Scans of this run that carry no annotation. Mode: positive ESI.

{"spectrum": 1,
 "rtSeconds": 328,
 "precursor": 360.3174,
 "x": [105.0414, 360.3181, 122.0703, 106.0443, 256.2489, 109.0732, 83.0537, 103.0269, 95.0554, 79.0221],
 "y": [100, 18, 14, 8, 4, 4, 3, 3, 3, 3]}

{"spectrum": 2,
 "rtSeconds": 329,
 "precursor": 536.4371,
 "x": [536.4437, 119.0578, 444.3708, 506.4530, 533.2554, 105.0414, 145.0769, 171.0960, 157.0795, 133.0770],
 "y": [100, 40, 38, 31, 31, 30, 28, 26, 26, 24]}

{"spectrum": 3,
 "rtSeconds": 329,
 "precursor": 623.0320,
 "x": [623.0318, 540.0041, 477.9853, 558.0148, 475.9894, 393.9629, 455.9832, 415.9664, 413.9710, 331.9434],
 "y": [100, 85, 33, 27, 18, 18, 16, 11, 11, 10]}

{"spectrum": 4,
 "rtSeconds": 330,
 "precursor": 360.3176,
 "x": [105.0410, 360.3166, 122.0698, 256.2486, 106.0443, 103.0253, 83.0538, 81.0391, 95.0553, 114.0645],
 "y": [100, 26, 14, 8, 6, 5, 3, 2, 2, 2]}

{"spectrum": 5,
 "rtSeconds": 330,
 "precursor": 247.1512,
 "x": [124.0604, 148.0634, 165.0910, 125.0651],
 "y": [100, 34, 11, 5]}

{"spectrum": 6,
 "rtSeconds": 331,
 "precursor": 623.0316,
 "x": [623.0312, 540.0038, 477.9855, 558.0146, 475.9896, 455.9829, 393.9641, 413.9713, 415.9662, 331.9436],
 "y": [100, 91, 35, 30, 20, 20, 19, 14, 12, 10]}

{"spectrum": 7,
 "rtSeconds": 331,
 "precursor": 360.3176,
 "x": [105.0410, 360.3167, 122.0692, 106.0448, 256.2500, 103.0262, 95.0555, 109.0718, 123.0901, 81.0373],
 "y": [100, 32, 13, 8, 6, 4, 3, 3, 2, 2]}

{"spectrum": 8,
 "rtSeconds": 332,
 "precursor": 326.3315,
 "x": [326.3311, 256.2484, 257.2521, 102.0627, 88.0442, 116.0787, 158.1319, 144.1136, 172.1452, 71.0523],
 "y": [100, 40, 7, 3, 2, 1, 1, 1, 1, 1]}

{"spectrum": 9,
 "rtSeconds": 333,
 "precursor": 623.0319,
 "x": [623.0321, 540.0037, 477.9846, 558.0147, 393.9636, 475.9895, 455.9828, 413.9706, 415.9653, 331.9441],
 "y": [100, 91, 36, 30, 22, 20, 19, 14, 13, 11]}

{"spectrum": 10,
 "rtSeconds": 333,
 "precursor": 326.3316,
 "x": [326.3314, 256.2490, 257.2518, 88.0440, 102.0623, 158.1307, 172.1497, 284.2830, 116.0808, 88.0806],
 "y": [100, 43, 6, 3, 2, 1, 1, 1, 1, 1]}

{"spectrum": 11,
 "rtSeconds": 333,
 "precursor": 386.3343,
 "x": [386.3342, 105.0412, 304.2526, 122.0694, 305.2587, 106.0437, 259.2289, 123.0910, 148.0525, 95.0566],
 "y": [100, 33, 13, 8, 4, 3, 3, 2, 2, 2]}

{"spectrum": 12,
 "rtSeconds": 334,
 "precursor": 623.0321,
 "x": [623.0315, 540.0036, 477.9855, 558.0145, 475.9896, 393.9636, 455.9817, 415.9670, 413.9706, 541.0078],
 "y": [100, 86, 33, 29, 19, 16, 15, 13, 12, 10]}

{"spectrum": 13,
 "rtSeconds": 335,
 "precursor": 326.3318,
 "x": [326.3315, 256.2491, 257.2526, 102.0625, 88.0448, 158.1310, 172.1474, 116.0798, 284.2821, 258.2555],
 "y": [100, 42, 6, 4, 3, 2, 1, 1, 1, 1]}

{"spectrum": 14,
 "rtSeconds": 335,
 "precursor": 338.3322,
 "x": [256.2488, 338.3319, 257.2524, 88.0452, 102.0628, 258.2559],
 "y": [100, 20, 16, 3, 2, 2]}

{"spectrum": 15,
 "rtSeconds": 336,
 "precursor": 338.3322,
 "x": [256.2490, 338.3322, 257.2526, 102.0621, 88.0446, 258.2558],
 "y": [100, 19, 16, 3, 3, 2]}

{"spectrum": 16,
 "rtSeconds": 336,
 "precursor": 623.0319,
 "x": [623.0317, 540.0041, 477.9852, 558.0145, 393.9631, 475.9894, 455.9811, 413.9701, 415.9666, 541.0074],
 "y": [100, 90, 34, 29, 21, 18, 18, 14, 12, 10]}

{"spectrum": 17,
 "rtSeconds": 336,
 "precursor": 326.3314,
 "x": [326.3314, 256.2491, 257.2524, 102.0623, 88.0443, 158.1328, 324.3141, 172.1466, 144.1164, 116.0812],
 "y": [100, 38, 9, 3, 3, 1, 1, 1, 1, 1]}

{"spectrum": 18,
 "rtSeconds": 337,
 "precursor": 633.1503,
 "x": [633.1496, 357.0594, 355.0612, 223.0462, 356.0604, 225.0433, 301.0468, 299.0507, 361.0177, 300.0512],
 "y": [100, 17, 10, 9, 8, 8, 7, 5, 5, 5]}

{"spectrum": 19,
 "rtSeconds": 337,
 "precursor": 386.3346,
 "x": [386.3338, 304.2522, 105.0415, 122.0683, 135.0922, 163.1257, 189.1455, 305.2552, 109.0732, 259.2267],
 "y": [100, 16, 16, 4, 4, 4, 3, 3, 3, 2]}

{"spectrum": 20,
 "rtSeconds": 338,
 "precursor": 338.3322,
 "x": [256.2489, 338.3317, 257.2522, 102.0623, 88.0446, 258.2553, 116.0797],
 "y": [100, 19, 16, 3, 3, 2, 1]}

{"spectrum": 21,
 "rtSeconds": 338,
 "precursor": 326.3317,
 "x": [326.3310, 256.2491, 257.2528, 88.0443, 102.0622, 158.1307, 144.1158, 116.0811, 324.3153, 258.2511],
 "y": [100, 43, 8, 3, 3, 2, 1, 1, 1, 1]}

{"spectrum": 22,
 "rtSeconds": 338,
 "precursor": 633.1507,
 "x": [633.1494, 357.0591, 223.0468, 356.0610, 355.0607, 299.0508, 284.9958, 300.0522, 286.9957, 224.0472],
 "y": [100, 16, 9, 8, 7, 7, 6, 6, 5, 4]}

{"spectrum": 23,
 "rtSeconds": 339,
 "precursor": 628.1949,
 "x": [355.0609, 299.0504, 223.0464, 284.9969, 356.0615, 371.0913, 225.0273, 359.0193, 357.0584, 300.0508],
 "y": [100, 56, 52, 44, 37, 27, 26, 25, 22, 17]}

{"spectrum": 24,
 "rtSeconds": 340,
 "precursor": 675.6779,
 "x": [338.3320, 339.3351, 256.2489, 673.2999, 257.2517, 340.3376, 537.2239, 581.2138],
 "y": [100, 25, 17, 8, 3, 2, 1, 1]}

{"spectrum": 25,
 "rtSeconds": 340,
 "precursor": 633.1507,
 "x": [633.1505, 357.0588, 355.0612, 356.0603, 223.0462, 299.0492, 300.0495, 284.9964, 301.0479, 373.0892],
 "y": [100, 14, 10, 9, 8, 7, 6, 5, 5, 5]}

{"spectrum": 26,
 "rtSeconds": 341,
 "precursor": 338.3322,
 "x": [256.2489, 338.3316, 257.2523, 88.0446, 102.0622, 258.2549, 116.0793, 83.0536],
 "y": [100, 18, 16, 4, 3, 2, 1, 1]}

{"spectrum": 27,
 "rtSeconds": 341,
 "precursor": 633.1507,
 "x": [633.1494, 357.0583, 355.0620, 223.0471, 356.0623, 358.0648, 299.0505, 630.5424, 225.0296, 630.5043],
 "y": [100, 17, 15, 12, 11, 11, 8, 8, 8, 7]}

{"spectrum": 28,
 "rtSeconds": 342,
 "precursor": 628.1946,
 "x": [355.0606, 299.0493, 223.0460, 284.9962, 356.0600, 359.0196, 225.0275, 357.0582, 371.0928, 625.0318],
 "y": [100, 50, 49, 36, 32, 20, 20, 17, 16, 12]}

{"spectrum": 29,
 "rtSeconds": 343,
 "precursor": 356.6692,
 "x": [243.1051, 105.0416, 258.1127, 245.1030, 231.1029, 266.1109, 249.1021, 236.0957, 238.1072, 257.1032],
 "y": [100, 77, 45, 28, 23, 17, 16, 14, 13, 11]}

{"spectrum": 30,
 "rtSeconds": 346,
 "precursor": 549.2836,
 "x": [549.2836, 547.2683, 521.2877, 435.2495, 522.2923, 447.2128, 517.2549, 516.2485, 520.2482, 519.2733],
 "y": [100, 30, 11, 5, 4, 4, 3, 3, 3, 2]}

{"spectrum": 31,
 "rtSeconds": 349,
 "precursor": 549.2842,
 "x": [549.2841, 547.2693, 521.2865, 435.2460, 447.2143, 522.2914, 517.2561, 516.2495, 461.2317, 504.2514],
 "y": [100, 35, 10, 5, 4, 4, 3, 3, 2, 2]}

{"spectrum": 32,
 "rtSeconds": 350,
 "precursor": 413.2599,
 "x": [413.2600, 301.1295, 170.9820, 105.0409, 188.9994, 119.0583, 147.0925, 91.0233, 302.1373, 93.0416],
 "y": [100, 63, 12, 12, 11, 8, 6, 6, 6, 5]}

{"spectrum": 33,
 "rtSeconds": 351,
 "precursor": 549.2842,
 "x": [549.2845, 547.2686, 521.2867, 435.2472, 447.2125, 522.2916, 461.2259, 436.2526, 517.2590, 520.2466],
 "y": [100, 17, 10, 6, 5, 4, 2, 2, 2, 2]}

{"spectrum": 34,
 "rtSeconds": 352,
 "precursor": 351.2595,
 "x": [270.2659, 271.2693, 119.0585, 145.0767, 133.0754, 161.0740, 105.0418, 157.0779, 131.0597, 143.0618],
 "y": [100, 22, 16, 14, 13, 11, 11, 9, 9, 8]}

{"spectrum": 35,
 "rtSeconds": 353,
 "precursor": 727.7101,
 "x": [364.3490, 365.3527, 413.2609, 414.2643, 366.3572, 282.2654, 117.0433, 724.5367, 725.5299, 724.5880],
 "y": [100, 29, 12, 4, 4, 3, 2, 2, 1, 1]}

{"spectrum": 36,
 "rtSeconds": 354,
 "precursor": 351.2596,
 "x": [270.2655, 271.2686, 119.0577, 105.0407, 133.0760, 161.0729, 157.0782, 159.0946, 121.0745, 145.0768],
 "y": [100, 19, 6, 4, 4, 3, 3, 3, 3, 3]}

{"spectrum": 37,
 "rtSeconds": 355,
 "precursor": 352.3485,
 "x": [270.2659, 352.3480, 271.2680, 105.0410, 119.0581, 161.0728, 157.0788, 133.0754, 145.0774, 121.0739],
 "y": [100, 22, 16, 5, 4, 4, 3, 3, 3, 2]}

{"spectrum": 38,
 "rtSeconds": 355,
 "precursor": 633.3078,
 "x": [633.3075, 591.2592, 593.2745, 592.2642, 594.2792, 575.3016, 533.2529, 576.3096, 531.2372, 534.2529],
 "y": [100, 74, 68, 33, 23, 23, 20, 11, 9, 6]}

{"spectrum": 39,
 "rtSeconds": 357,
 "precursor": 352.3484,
 "x": [270.2656, 352.3478, 271.2686, 102.0621, 88.0448, 105.0407, 119.0582, 157.0781, 272.2708, 116.0799],
 "y": [100, 22, 16, 2, 2, 2, 2, 2, 1, 1]}

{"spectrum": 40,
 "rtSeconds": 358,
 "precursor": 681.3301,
 "x": [594.3187, 681.3287, 595.3226, 479.2435, 649.3031, 593.3104, 579.2919, 596.3246, 621.3083, 650.3046],
 "y": [100, 64, 45, 16, 16, 13, 10, 10, 9, 9]}

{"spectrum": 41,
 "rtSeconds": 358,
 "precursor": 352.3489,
 "x": [270.2655, 352.3481, 271.2690, 102.0625, 88.0447, 272.2724, 116.0798, 130.0975],
 "y": [100, 23, 16, 2, 2, 2, 1, 1]}

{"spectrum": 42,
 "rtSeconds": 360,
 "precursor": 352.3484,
 "x": [270.2654, 352.3481, 271.2692, 88.0445, 102.0620, 272.2715, 116.0803],
 "y": [100, 20, 17, 3, 2, 2, 1]}

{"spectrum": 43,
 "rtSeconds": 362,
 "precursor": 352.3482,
 "x": [270.2654, 352.3475, 271.2695, 102.0618, 88.0449, 272.2711, 116.0797, 350.3286, 83.0536],
 "y": [100, 20, 16, 3, 2, 2, 1, 1, 1]}

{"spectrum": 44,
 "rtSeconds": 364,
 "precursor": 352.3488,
 "x": [270.2657, 352.3478, 271.2685, 88.0447, 102.0621, 272.2704, 284.2807, 116.0798, 83.0542],
 "y": [100, 18, 17, 4, 3, 2, 2, 1, 1]}

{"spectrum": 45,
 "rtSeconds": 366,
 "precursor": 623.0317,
 "x": [623.0314, 540.0035, 477.9850, 558.0150, 475.9896, 393.9632, 455.9830, 413.9698, 415.9666, 331.9443],
 "y": [100, 89, 34, 32, 20, 20, 17, 12, 12, 11]}

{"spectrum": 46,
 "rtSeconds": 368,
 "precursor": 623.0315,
 "x": [623.0316, 540.0041, 477.9856, 558.0150, 393.9639, 475.9893, 455.9829, 413.9708, 415.9661, 541.0058],
 "y": [100, 93, 36, 29, 21, 20, 17, 13, 13, 11]}

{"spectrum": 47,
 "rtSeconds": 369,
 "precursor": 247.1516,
 "x": [124.0607, 148.0634, 165.0920, 107.0312, 149.0678],
 "y": [100, 25, 19, 6, 4]}

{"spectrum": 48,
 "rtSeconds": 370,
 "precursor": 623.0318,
 "x": [623.0317, 540.0034, 477.9845, 558.0151, 393.9632, 475.9893, 455.9816, 415.9660, 413.9706, 541.0060],
 "y": [100, 83, 31, 25, 17, 17, 17, 12, 11, 9]}

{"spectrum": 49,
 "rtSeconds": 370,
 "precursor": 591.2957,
 "x": [503.2407, 563.2993, 504.2440, 591.2953, 549.2460, 564.3043, 521.2546, 550.2535, 522.2555, 551.2616],
 "y": [100, 75, 39, 37, 34, 33, 33, 13, 12, 10]}

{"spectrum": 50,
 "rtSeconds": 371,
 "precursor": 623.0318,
 "x": [623.0319, 540.0040, 477.9854, 558.0150, 393.9635, 475.9895, 455.9830, 415.9667, 413.9709, 331.9434],
 "y": [100, 89, 32, 28, 19, 19, 17, 13, 13, 11]}

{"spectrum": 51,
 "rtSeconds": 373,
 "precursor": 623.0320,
 "x": [623.0319, 540.0037, 477.9857, 558.0153, 393.9625, 475.9888, 455.9824, 415.9653, 413.9703, 331.9445],
 "y": [100, 81, 29, 26, 19, 17, 15, 12, 12, 9]}

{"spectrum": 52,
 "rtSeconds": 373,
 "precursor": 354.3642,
 "x": [354.3636, 284.2820, 285.2859, 102.0624, 88.0436, 158.1313, 172.1474, 312.3124, 88.0802, 270.2668],
 "y": [100, 33, 5, 2, 1, 1, 1, 1, 1, 1]}

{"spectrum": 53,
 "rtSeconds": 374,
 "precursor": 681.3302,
 "x": [649.3023, 681.3293, 573.2856, 607.2906, 661.3399, 563.2999, 650.3054, 574.2867, 608.2933, 679.3499],
 "y": [100, 99, 97, 80, 66, 51, 48, 41, 41, 32]}

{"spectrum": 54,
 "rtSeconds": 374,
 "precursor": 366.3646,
 "x": [284.2821, 366.3645, 285.2855, 199.9475, 88.0446, 286.2885, 102.0622, 116.0800],
 "y": [100, 26, 18, 3, 2, 2, 2, 1]}

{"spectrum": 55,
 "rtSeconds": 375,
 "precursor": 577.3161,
 "x": [577.3156, 535.2682, 536.2714, 507.2725, 537.2742, 575.2993, 534.2593, 549.3220, 435.2483, 447.2135],
 "y": [100, 61, 22, 6, 4, 3, 3, 3, 2, 2]}

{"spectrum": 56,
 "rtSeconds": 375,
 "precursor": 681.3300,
 "x": [681.3302, 649.3031, 607.2906, 573.2861, 563.2994, 650.3077, 661.3368, 608.2939, 622.3116, 574.2889],
 "y": [100, 71, 67, 55, 52, 36, 30, 28, 25, 24]}

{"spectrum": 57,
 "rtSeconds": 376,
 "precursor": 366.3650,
 "x": [284.2823, 366.3644, 285.2858, 88.0448, 102.0621, 286.2888],
 "y": [100, 25, 18, 2, 2, 2]}

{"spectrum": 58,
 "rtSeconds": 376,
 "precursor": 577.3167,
 "x": [577.3160, 535.2685, 536.2709, 507.2730, 537.2740, 534.2606, 435.2490, 508.2761, 549.3198, 447.2133],
 "y": [100, 63, 24, 6, 4, 3, 3, 2, 2, 2]}

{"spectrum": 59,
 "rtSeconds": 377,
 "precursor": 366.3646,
 "x": [284.2821, 366.3643, 285.2856, 88.0446, 102.0623, 286.2885, 116.0795],
 "y": [100, 23, 18, 3, 2, 2, 1]}

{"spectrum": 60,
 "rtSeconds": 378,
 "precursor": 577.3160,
 "x": [577.3162, 535.2684, 536.2714, 507.2723, 537.2746, 534.2600, 435.2487, 508.2759, 447.2128, 549.3202],
 "y": [100, 60, 24, 6, 4, 2, 2, 2, 2, 2]}

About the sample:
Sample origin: Moorena bouillonii
Instrument: impact HD
Study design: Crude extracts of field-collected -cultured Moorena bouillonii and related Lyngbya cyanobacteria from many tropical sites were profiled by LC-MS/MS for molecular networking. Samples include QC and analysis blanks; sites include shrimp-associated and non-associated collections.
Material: cyanobacterial biomass
Latitude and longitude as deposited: 13.45 N, 144.66 E
Setting: Guam
Extract: dichloromethane-methanol (2:1)
Shrimp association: shrimp
Data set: Moorena bouillonii extracts
